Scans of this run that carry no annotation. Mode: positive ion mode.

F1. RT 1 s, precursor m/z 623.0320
[331.9432]=107 [393.9634]=195 [413.9708]=116 [415.9667]=131 [455.9830]=147 [475.9893]=209 [477.9858]=292 [540.0036]=807 [558.0141]=258 [623.0322]=1000

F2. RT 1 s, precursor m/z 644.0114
[602.0259]=258 [622.0421]=85 [644.0154]=1000

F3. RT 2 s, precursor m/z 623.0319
[393.9633]=190 [413.9700]=114 [415.9642]=116 [455.9827]=182 [475.9901]=167 [477.9847]=329 [540.0032]=824 [541.0059]=94 [558.0145]=250 [623.0316]=1000

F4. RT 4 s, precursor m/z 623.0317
[393.9635]=184 [413.9704]=120 [415.9648]=120 [455.9831]=165 [475.9892]=189 [477.9857]=348 [540.0039]=834 [541.0066]=110 [558.0157]=302 [623.0320]=1000

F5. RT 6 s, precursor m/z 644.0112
[434.3355]=40 [530.7642]=57 [561.9984]=48 [602.0256]=262 [603.0274]=106 [644.0087]=1000

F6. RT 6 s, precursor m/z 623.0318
[393.9626]=170 [413.9701]=108 [415.9657]=88 [455.9828]=143 [475.9894]=172 [477.9850]=283 [540.0036]=799 [541.0065]=98 [558.0152]=250 [623.0317]=1000

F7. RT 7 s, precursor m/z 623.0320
[393.9631]=210 [413.9702]=114 [415.9667]=112 [455.9828]=186 [475.9892]=186 [477.9853]=355 [540.0032]=910 [541.0071]=104 [558.0153]=273 [623.0321]=1000

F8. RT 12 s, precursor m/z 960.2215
[158.9463]=37 [339.1828]=625 [340.1911]=154 [341.1968]=259 [342.2021]=46 [343.2169]=44 [357.1922]=151 [358.1975]=74 [644.0086]=1000 [645.0168]=137

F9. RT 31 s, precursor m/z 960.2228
[339.1834]=714 [340.1870]=104 [341.1980]=314 [343.1772]=53 [343.2162]=65 [357.1957]=56 [358.2001]=48 [622.0231]=43 [644.0110]=1000 [645.0266]=66

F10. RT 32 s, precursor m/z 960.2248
[226.9312]=34 [339.1837]=507 [340.1899]=143 [341.2010]=299 [342.2040]=71 [343.2113]=45 [357.1929]=104 [358.1989]=40 [644.0128]=1000 [645.0181]=188

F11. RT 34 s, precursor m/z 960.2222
[226.9332]=40 [339.1816]=498 [340.1833]=90 [341.1987]=237 [342.2039]=161 [343.2090]=62 [357.1967]=52 [622.0300]=72 [644.0118]=1000 [645.0192]=117

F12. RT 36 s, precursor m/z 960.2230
[339.1819]=460 [340.1885]=211 [341.1986]=245 [342.2007]=63 [343.2095]=43 [357.2011]=118 [478.8693]=38 [622.0357]=55 [644.0113]=1000 [645.0143]=202

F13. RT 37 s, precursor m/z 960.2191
[339.1851]=616 [340.1863]=121 [341.2004]=276 [343.2085]=65 [357.1984]=57 [623.0345]=38 [624.4457]=35 [644.0137]=1000 [645.0115]=148

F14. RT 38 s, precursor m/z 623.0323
[331.9440]=101 [393.9633]=190 [413.9703]=126 [415.9674]=103 [455.9834]=178 [475.9887]=173 [477.9848]=315 [540.0041]=838 [558.0162]=250 [623.0320]=1000

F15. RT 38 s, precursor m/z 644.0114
[220.9106]=55 [390.7536]=52 [538.7689]=57 [602.0231]=139 [603.0169]=60 [622.0339]=63 [644.0134]=1000

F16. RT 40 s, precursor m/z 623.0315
[331.9430]=103 [393.9629]=183 [413.9712]=119 [415.9650]=100 [455.9836]=169 [475.9892]=206 [477.9853]=321 [540.0035]=857 [558.0147]=303 [623.0316]=1000

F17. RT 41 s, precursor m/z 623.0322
[331.9439]=109 [393.9630]=199 [413.9706]=110 [415.9651]=109 [455.9830]=174 [475.9896]=176 [477.9852]=303 [540.0040]=845 [558.0164]=278 [623.0314]=1000

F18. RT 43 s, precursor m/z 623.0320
[331.9440]=102 [393.9633]=204 [413.9697]=117 [415.9659]=131 [455.9828]=165 [475.9903]=169 [477.9850]=326 [540.0038]=864 [558.0142]=286 [623.0317]=1000

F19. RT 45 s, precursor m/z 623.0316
[393.9631]=170 [413.9706]=123 [415.9657]=116 [455.9826]=144 [475.9900]=204 [477.9854]=332 [540.0035]=787 [541.0067]=95 [558.0143]=266 [623.0319]=1000

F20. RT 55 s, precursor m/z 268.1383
[84.9314]=94 [105.0422]=74 [130.9756]=53 [155.0458]=91 [159.0900]=55 [196.0771]=81 [226.0885]=1000 [227.0914]=78 [249.0982]=64 [268.1377]=889

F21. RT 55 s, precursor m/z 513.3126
[196.0726]=10 [226.0881]=208 [227.0921]=18 [267.1046]=10 [268.1385]=1000 [269.1409]=155 [270.1400]=18

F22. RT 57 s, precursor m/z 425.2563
[182.0591]=187 [183.0622]=13 [224.1090]=1000 [225.1123]=108

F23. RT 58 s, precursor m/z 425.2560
[182.0585]=147 [183.0611]=11 [224.1091]=1000 [225.1129]=109 [226.1150]=12

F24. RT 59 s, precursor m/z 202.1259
[71.0174]=102 [90.0261]=1000 [97.9623]=56 [131.9487]=73 [132.9462]=48 [135.9247]=44 [140.9363]=66 [142.9342]=43 [158.9484]=67 [176.9601]=162

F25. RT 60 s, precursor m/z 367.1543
[123.0539]=13 [202.0659]=144 [203.0692]=13 [214.8991]=13 [248.0907]=16 [307.9656]=13 [367.1540]=1000

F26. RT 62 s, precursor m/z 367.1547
[144.9043]=15 [202.0661]=141 [203.0674]=49 [206.9154]=15 [214.9027]=16 [224.9216]=24 [232.9135]=23 [278.8502]=15 [285.8329]=15 [367.1537]=1000

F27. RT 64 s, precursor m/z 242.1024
[77.0081]=74 [91.0241]=172 [93.0413]=148 [94.0446]=43 [95.0213]=80 [103.0268]=447 [105.0057]=517 [112.9636]=49 [121.0392]=1000 [122.0428]=58

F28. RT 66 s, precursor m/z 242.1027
[77.0062]=61 [91.0257]=204 [93.0410]=227 [95.0225]=52 [103.0270]=209 [104.0308]=33 [105.0063]=544 [106.0115]=58 [121.0392]=1000 [122.0394]=84

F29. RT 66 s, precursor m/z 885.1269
[90.9487]=19 [224.1066]=25 [264.0858]=1000 [265.0882]=198 [266.0923]=23 [350.8819]=18 [622.0393]=32 [644.0140]=171 [645.0155]=22

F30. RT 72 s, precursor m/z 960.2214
[337.1620]=42 [339.1842]=655 [340.1864]=196 [341.1949]=354 [355.1779]=45 [357.1986]=126 [386.1979]=66 [622.0222]=85 [644.0106]=1000 [645.0270]=107

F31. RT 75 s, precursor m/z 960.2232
[150.0735]=55 [336.0916]=34 [337.1653]=36 [339.1835]=385 [340.1890]=98 [341.1975]=214 [342.2018]=65 [357.1943]=112 [644.0118]=1000 [645.0119]=86

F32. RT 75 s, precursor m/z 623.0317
[393.9632]=155 [413.9704]=102 [415.9668]=111 [455.9829]=156 [475.9904]=163 [477.9855]=309 [540.0038]=844 [541.0053]=90 [558.0149]=253 [623.0308]=1000

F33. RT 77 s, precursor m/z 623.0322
[331.9432]=91 [393.9627]=194 [413.9707]=110 [415.9657]=103 [455.9813]=173 [475.9885]=169 [477.9859]=353 [540.0035]=836 [558.0154]=282 [623.0316]=1000

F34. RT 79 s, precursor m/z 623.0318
[331.9441]=119 [393.9630]=166 [413.9706]=136 [415.9647]=113 [455.9823]=172 [475.9902]=202 [477.9862]=337 [540.0044]=844 [558.0149]=281 [623.0315]=1000

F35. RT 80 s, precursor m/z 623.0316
[393.9627]=210 [413.9708]=164 [415.9670]=122 [455.9825]=168 [475.9896]=202 [477.9845]=354 [540.0032]=909 [541.0073]=103 [558.0150]=307 [623.0311]=1000

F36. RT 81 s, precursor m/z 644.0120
[236.9032]=55 [540.0022]=67 [602.0221]=216 [622.0160]=52 [644.0107]=1000

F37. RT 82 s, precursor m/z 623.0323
[331.9442]=98 [393.9639]=190 [413.9715]=117 [415.9662]=119 [455.9825]=151 [475.9898]=177 [477.9856]=300 [540.0042]=838 [558.0153]=262 [623.0320]=1000

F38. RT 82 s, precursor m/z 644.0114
[435.9765]=54 [477.9821]=68 [500.8321]=60 [520.0024]=53 [602.0244]=167 [622.0246]=104 [644.0111]=1000

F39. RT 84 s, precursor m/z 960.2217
[215.1001]=66 [339.1834]=708 [341.1982]=320 [357.1945]=189 [420.1873]=75 [622.0208]=95 [644.0121]=1000 [645.0092]=104 [957.4322]=113 [958.4299]=65

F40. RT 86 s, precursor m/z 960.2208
[339.1843]=644 [340.1852]=137 [341.2035]=305 [342.2045]=62 [343.2193]=56 [357.1963]=127 [644.0112]=1000 [645.0154]=115 [957.4272]=128 [958.4507]=72

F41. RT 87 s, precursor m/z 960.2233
[339.1823]=756 [340.1914]=102 [341.1974]=285 [357.1941]=158 [358.1915]=75 [622.0247]=55 [644.0117]=1000 [645.0100]=139 [957.4340]=94 [958.4444]=125

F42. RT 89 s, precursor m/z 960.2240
[339.1812]=626 [340.1850]=128 [341.1974]=188 [342.2018]=75 [343.2158]=75 [357.2005]=83 [622.0364]=91 [644.0106]=1000 [645.0190]=208 [957.4432]=143

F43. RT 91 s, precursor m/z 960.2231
[224.1113]=58 [339.1846]=568 [340.1917]=202 [341.1987]=298 [345.2328]=41 [357.1970]=130 [644.0115]=1000 [645.0126]=192 [958.4624]=53

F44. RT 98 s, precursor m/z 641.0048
[536.9043]=291 [602.0214]=1000 [603.0284]=340 [622.0229]=402 [640.9968]=385

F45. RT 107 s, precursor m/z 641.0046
[325.1495]=274 [539.9873]=345 [582.0001]=520 [602.0214]=1000 [603.0211]=504 [622.0327]=575

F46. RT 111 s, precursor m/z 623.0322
[393.9640]=184 [413.9696]=106 [415.9661]=114 [455.9820]=148 [475.9905]=172 [477.9848]=309 [540.0038]=832 [541.0060]=100 [558.0149]=269 [623.0317]=1000

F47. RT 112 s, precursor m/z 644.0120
[342.8911]=49 [520.0247]=50 [540.0011]=61 [602.0219]=334 [622.0317]=152 [644.0078]=1000

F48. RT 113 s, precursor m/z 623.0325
[331.9444]=98 [393.9632]=182 [413.9694]=126 [415.9662]=131 [455.9823]=159 [475.9886]=192 [477.9861]=346 [540.0034]=895 [558.0149]=283 [623.0311]=1000

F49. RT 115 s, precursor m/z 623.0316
[393.9639]=201 [413.9695]=118 [415.9652]=106 [455.9826]=159 [475.9898]=204 [477.9851]=325 [540.0032]=861 [541.0098]=105 [558.0150]=287 [623.0318]=1000

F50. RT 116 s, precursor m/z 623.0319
[393.9627]=174 [413.9705]=98 [415.9651]=104 [455.9815]=141 [475.9893]=156 [477.9852]=273 [540.0035]=742 [541.0061]=85 [558.0139]=244 [623.0312]=1000

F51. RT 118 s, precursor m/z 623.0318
[393.9630]=175 [413.9702]=122 [415.9663]=116 [455.9811]=167 [475.9898]=168 [477.9851]=361 [540.0040]=806 [541.0065]=116 [558.0154]=271 [623.0314]=1000

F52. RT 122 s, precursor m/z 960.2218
[243.0984]=362 [339.1849]=830 [340.1859]=191 [341.1935]=177 [357.1922]=112 [407.1911]=103 [420.1849]=328 [644.0098]=1000 [645.0085]=126 [943.4691]=145

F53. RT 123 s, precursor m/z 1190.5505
[158.9402]=47 [644.0213]=34 [1092.5773]=482 [1093.5892]=268 [1094.5747]=103 [1110.5917]=1000 [1111.5947]=705 [1112.5991]=265 [1112.6713]=37 [1113.5991]=44

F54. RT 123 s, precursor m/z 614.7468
[552.7547]=209 [553.2513]=154 [553.7591]=154 [557.7798]=152 [558.7719]=171 [566.2537]=249 [566.7531]=138 [577.7748]=161 [578.2778]=155 [614.7439]=1000

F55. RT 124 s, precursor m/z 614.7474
[150.0679]=149 [308.1168]=129 [552.7512]=288 [553.2536]=130 [565.7621]=122 [566.2581]=165 [569.2615]=139 [575.2692]=161 [577.7742]=120 [614.7477]=1000

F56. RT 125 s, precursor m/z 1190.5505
[339.1864]=20 [420.1931]=24 [644.0137]=22 [1092.5800]=605 [1093.5876]=351 [1094.5857]=76 [1110.5896]=1000 [1111.5936]=616 [1112.5911]=214 [1113.6031]=69

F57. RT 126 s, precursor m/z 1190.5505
[226.9326]=21 [420.1784]=28 [1092.5831]=483 [1093.5861]=374 [1094.5897]=66 [1095.5693]=24 [1110.5931]=1000 [1111.5983]=448 [1112.5995]=231 [1113.6042]=55

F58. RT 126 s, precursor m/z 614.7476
[150.0702]=150 [308.1180]=113 [543.7510]=212 [552.7521]=391 [553.2539]=149 [553.7548]=120 [557.7760]=222 [566.2566]=208 [574.7662]=122 [614.7456]=1000

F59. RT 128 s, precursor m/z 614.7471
[150.0689]=215 [552.7526]=411 [553.2531]=188 [553.7626]=87 [557.7773]=136 [566.2548]=283 [569.2692]=110 [577.7783]=93 [606.2469]=107 [614.7457]=1000

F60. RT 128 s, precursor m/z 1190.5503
[339.1820]=27 [420.1791]=23 [644.0076]=22 [1092.5809]=531 [1093.5814]=321 [1094.5907]=156 [1110.5919]=1000 [1111.5939]=658 [1112.5997]=201 [1113.5760]=44

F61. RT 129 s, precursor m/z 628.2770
[105.0418]=624 [148.0522]=473 [204.0160]=497 [222.0272]=284 [341.1249]=332 [423.6671]=461 [424.1683]=353 [506.2052]=284 [625.0417]=321 [628.2767]=1000

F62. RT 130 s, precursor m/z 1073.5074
[335.1275]=21 [498.3876]=19 [578.2532]=38 [644.0063]=43 [665.2934]=31 [666.2917]=23 [743.3457]=44 [830.3877]=20 [831.4069]=28 [1073.5070]=1000

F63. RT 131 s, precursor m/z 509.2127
[150.0695]=870 [257.0792]=88 [308.1149]=377 [309.1252]=100 [339.1188]=91 [478.6985]=91 [500.2047]=229 [500.7103]=124 [501.1703]=96 [509.2120]=1000

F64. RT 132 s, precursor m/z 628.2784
[105.0419]=420 [204.0166]=292 [222.0277]=346 [300.0797]=325 [341.1234]=355 [380.6501]=403 [423.6661]=439 [506.2158]=330 [625.0355]=455 [628.2742]=1000

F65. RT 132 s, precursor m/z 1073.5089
[335.1289]=29 [578.2599]=32 [644.0159]=62 [665.3006]=28 [743.3491]=31 [744.3461]=46 [831.3954]=42 [943.4077]=26 [980.4247]=29 [1073.5093]=1000

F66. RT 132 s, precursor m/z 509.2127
[150.0684]=1000 [151.0742]=96 [308.1183]=320 [309.1183]=115 [371.1317]=173 [428.6600]=99 [487.1993]=146 [500.2071]=278 [501.1671]=131 [509.2120]=930

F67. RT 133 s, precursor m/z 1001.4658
[80.9163]=36 [509.2154]=58 [511.2057]=27 [983.4356]=42 [998.4836]=27 [1001.4646]=1000

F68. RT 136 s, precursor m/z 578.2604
[248.0948]=93 [335.1223]=170 [336.1283]=47 [390.8168]=36 [396.8315]=35 [413.1766]=223 [414.1783]=120 [435.9992]=31 [481.7328]=34 [578.2632]=1000

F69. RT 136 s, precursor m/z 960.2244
[150.0676]=74 [339.1815]=536 [340.1874]=219 [341.1969]=258 [342.1998]=102 [343.2119]=82 [386.2067]=87 [420.1892]=93 [644.0099]=1000 [645.0123]=98

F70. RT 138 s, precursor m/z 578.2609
[150.0690]=89 [335.1249]=190 [336.1358]=85 [413.1747]=188 [414.1850]=104 [420.8695]=62 [534.7551]=51 [578.2607]=1000

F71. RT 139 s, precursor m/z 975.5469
[150.0684]=190 [209.1105]=332 [324.1459]=481 [342.1570]=455 [386.2000]=1000 [387.2038]=263 [455.2450]=569 [800.4614]=309 [957.5348]=244 [958.5409]=176

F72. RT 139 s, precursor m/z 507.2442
[150.0696]=420 [274.1299]=293 [275.1333]=127 [369.1704]=84 [448.6989]=72 [479.1933]=80 [485.2312]=173 [498.2348]=144 [498.7450]=82 [507.2432]=1000

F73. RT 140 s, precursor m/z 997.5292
[150.0665]=10 [507.7516]=15 [880.4538]=11 [930.4203]=10 [953.5141]=36 [955.4932]=11 [994.4443]=12 [994.5370]=12 [995.4954]=12 [997.5270]=1000

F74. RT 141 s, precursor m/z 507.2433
[150.0683]=543 [274.1303]=432 [275.1357]=101 [346.1612]=88 [448.7041]=148 [479.1883]=89 [485.2299]=122 [485.7271]=94 [498.2380]=121 [507.2439]=1000

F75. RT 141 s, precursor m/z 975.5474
[150.0691]=173 [209.1111]=319 [324.1455]=447 [342.1567]=464 [386.1992]=1000 [387.2035]=297 [455.2448]=542 [800.4567]=310 [957.5347]=350 [958.5359]=177

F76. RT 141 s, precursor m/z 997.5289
[373.1913]=20 [507.2463]=26 [507.7410]=18 [509.2130]=15 [622.0219]=23 [644.0201]=37 [954.5051]=16 [979.5311]=20 [994.5023]=17 [997.5297]=1000

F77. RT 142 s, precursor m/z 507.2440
[150.0698]=609 [274.1295]=305 [275.1429]=104 [312.1318]=82 [369.1646]=94 [422.1665]=108 [426.6867]=151 [479.1887]=109 [498.2385]=158 [507.2404]=1000

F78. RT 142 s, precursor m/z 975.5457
[209.1088]=385 [324.1453]=441 [342.1572]=318 [355.1797]=221 [386.1984]=1000 [387.1995]=311 [455.2496]=642 [800.4581]=285 [957.5406]=305 [972.4578]=396

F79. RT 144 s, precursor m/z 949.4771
[150.0691]=161 [215.1026]=192 [243.0974]=425 [308.1135]=106 [395.1861]=136 [420.1848]=1000 [421.1899]=421 [622.0346]=99 [931.4675]=261 [932.4634]=166

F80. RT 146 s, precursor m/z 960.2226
[339.1837]=673 [340.1858]=153 [341.2013]=383 [343.2128]=54 [357.1946]=168 [358.1971]=78 [387.1988]=55 [420.1828]=69 [644.0120]=1000 [645.0251]=179

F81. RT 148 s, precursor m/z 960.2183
[158.9419]=49 [243.1172]=41 [339.1837]=679 [340.1818]=190 [341.1983]=288 [342.2057]=70 [343.2087]=66 [357.1877]=104 [644.0091]=1000 [645.0163]=148

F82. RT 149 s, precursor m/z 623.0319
[393.9636]=174 [413.9699]=114 [415.9672]=100 [455.9823]=162 [475.9897]=174 [477.9846]=289 [540.0046]=806 [541.0071]=103 [558.0143]=260 [623.0313]=1000

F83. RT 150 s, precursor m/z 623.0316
[393.9628]=164 [413.9705]=114 [415.9666]=111 [455.9833]=160 [475.9887]=181 [477.9844]=328 [540.0036]=782 [541.0062]=101 [558.0149]=247 [623.0315]=1000

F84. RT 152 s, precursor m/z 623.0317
[393.9637]=185 [413.9711]=110 [415.9656]=103 [455.9825]=144 [475.9907]=173 [477.9857]=314 [540.0042]=783 [541.0084]=86 [558.0162]=264 [623.0312]=1000

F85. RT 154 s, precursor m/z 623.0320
[331.9441]=106 [393.9627]=203 [413.9706]=120 [415.9690]=112 [455.9833]=181 [475.9905]=183 [477.9860]=342 [540.0043]=897 [558.0152]=295 [623.0321]=1000

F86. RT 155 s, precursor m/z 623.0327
[393.9636]=178 [413.9697]=105 [415.9664]=99 [455.9822]=136 [475.9901]=180 [477.9852]=304 [540.0038]=820 [541.0043]=101 [558.0154]=255 [623.0320]=1000

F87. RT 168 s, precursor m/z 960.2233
[158.9442]=47 [215.1032]=46 [339.1827]=490 [340.1872]=211 [341.2008]=392 [343.2137]=59 [357.1955]=83 [622.0319]=154 [644.0100]=1000 [645.0134]=225

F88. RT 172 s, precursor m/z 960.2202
[337.1658]=59 [339.1869]=536 [340.1841]=117 [341.1985]=217 [342.2057]=55 [343.2029]=61 [357.1957]=88 [622.0374]=59 [644.0116]=1000 [645.0105]=221

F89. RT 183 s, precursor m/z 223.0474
[73.0164]=76 [132.9893]=104 [151.0035]=80 [169.0152]=87 [190.9826]=701 [191.9830]=136 [207.0145]=909 [208.9953]=1000 [209.9937]=143 [210.9924]=93

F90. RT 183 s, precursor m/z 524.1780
[227.9848]=484 [229.9819]=507 [346.1426]=344 [352.0456]=358 [354.0446]=306 [477.1742]=215 [514.1733]=217 [515.1757]=271 [515.6726]=163 [524.1762]=1000

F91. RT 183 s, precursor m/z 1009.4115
[181.1136]=251 [209.1111]=575 [227.9864]=173 [268.1158]=280 [409.2015]=383 [464.1133]=1000 [465.1157]=216 [466.1121]=826 [989.4056]=229 [991.4062]=265

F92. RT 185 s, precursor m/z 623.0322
[393.9632]=171 [413.9719]=106 [415.9658]=113 [455.9832]=155 [475.9888]=186 [477.9858]=298 [540.0033]=811 [541.0070]=101 [558.0151]=275 [623.0319]=1000

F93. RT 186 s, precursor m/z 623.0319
[393.9639]=177 [413.9704]=115 [415.9655]=108 [455.9829]=173 [475.9893]=211 [477.9856]=322 [540.0042]=898 [541.0053]=105 [558.0158]=316 [623.0317]=1000

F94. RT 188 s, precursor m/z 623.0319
[331.9451]=116 [393.9633]=214 [413.9712]=120 [415.9661]=129 [455.9827]=191 [475.9897]=189 [477.9853]=320 [540.0033]=859 [558.0144]=294 [623.0314]=1000

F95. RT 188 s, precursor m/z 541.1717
[227.9857]=790 [229.9838]=632 [340.1295]=195 [354.1292]=175 [363.1353]=241 [386.0327]=304 [388.0292]=448 [477.1731]=157 [532.6674]=169 [541.1706]=1000

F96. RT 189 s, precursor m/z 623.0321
[331.9435]=111 [393.9634]=183 [413.9707]=138 [415.9661]=105 [455.9839]=175 [475.9895]=218 [477.9850]=332 [540.0039]=870 [558.0146]=277 [623.0319]=1000

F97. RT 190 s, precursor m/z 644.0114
[263.0360]=47 [602.0319]=127 [622.0377]=100 [644.0109]=1000

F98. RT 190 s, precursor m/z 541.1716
[227.9853]=257 [229.9843]=486 [352.0458]=210 [386.0299]=171 [507.2273]=143 [530.1978]=257 [538.2007]=422 [538.7015]=205 [539.1996]=1000 [541.1675]=291

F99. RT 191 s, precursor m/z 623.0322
[393.9634]=195 [413.9703]=123 [415.9658]=109 [455.9824]=158 [475.9888]=188 [477.9854]=345 [540.0036]=818 [541.0062]=105 [558.0150]=261 [623.0317]=1000

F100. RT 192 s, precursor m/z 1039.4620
[227.9855]=423 [229.9834]=367 [308.1490]=740 [326.1604]=771 [327.1637]=214 [439.2491]=742 [464.1126]=1000 [465.1173]=220 [466.1109]=894 [467.1136]=290

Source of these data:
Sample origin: Cyanobacteria
Acquired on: maXis
Preparation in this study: Extracts and SPE fractions; UltiMate 3000 UPLC, Kinetex 1.7 um C18 column (50x2.1 mm), maXis Impact HD Q-TOF with ESI, Bruker.
This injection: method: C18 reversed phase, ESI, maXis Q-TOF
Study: Cyanobacteria extracts and fractions - LC-MSMS
Keywords: Cyanobacteria
